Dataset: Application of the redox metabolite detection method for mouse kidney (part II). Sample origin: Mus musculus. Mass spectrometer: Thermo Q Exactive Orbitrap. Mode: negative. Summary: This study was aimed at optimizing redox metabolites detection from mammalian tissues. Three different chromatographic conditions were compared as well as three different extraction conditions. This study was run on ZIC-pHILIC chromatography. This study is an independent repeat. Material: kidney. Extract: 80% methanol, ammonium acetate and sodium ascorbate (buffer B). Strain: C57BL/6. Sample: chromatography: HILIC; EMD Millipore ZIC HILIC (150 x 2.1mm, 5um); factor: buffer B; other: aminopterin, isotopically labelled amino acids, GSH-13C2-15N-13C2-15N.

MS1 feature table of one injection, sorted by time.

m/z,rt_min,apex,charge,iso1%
185.020,3.79,1.9e5,-,-
96.970,3.79,1.3e5,-,-
112.004,3.79,1.1e5,-,-
163.113,3.79,1.1e5,-,-
271.155,3.79,1.0e5,-,-
219.081,3.79,8.4e4,-,-
163.062,3.79,8.2e4,-,-
172.062,3.79,8.1e4,-,-
292.140,3.79,7.5e4,-,-
361.114,3.79,7.2e4,-,-
241.145,3.79,6.9e4,-,-
166.054,3.81,6.0e5,-,-
127.004,3.81,5.6e5,-,-
255.089,3.81,4.9e5,-,-
144.030,3.81,2.9e5,-,-
204.067,3.81,2.7e5,-,-
162.023,3.81,2.7e5,-,-
204.913,3.81,1.9e5,-,-
228.932,3.81,9.0e4,-,-
207.139,3.81,7.4e4,-,-
220.046,3.83,4.9e5,1,10
728.155,3.83,1.5e5,-,-
232.925,3.83,1.5e5,-,-
274.093,3.83,1.4e5,-,-
116.935,3.83,1.1e5,-,-
258.921,3.83,1.0e5,-,-
114.020,3.83,8.7e4,-,-
242.221,3.83,8.6e4,-,-
155.071,3.83,8.5e4,-,-
154.947,3.83,8.3e4,-,-
197.987,3.83,6.9e4,-,-
144.976,3.86,2.1e5,-,-
273.025,3.86,1.3e5,-,-
232.046,3.86,1.1e5,-,-
102.056,3.86,1.1e5,-,-
187.098,3.86,9.8e4,-,-
868.572,3.88,9.8e4,-,-
222.077,3.88,8.3e4,-,-
115.040,3.91,4.3e5,-,-
259.130,3.91,1.6e5,-,-
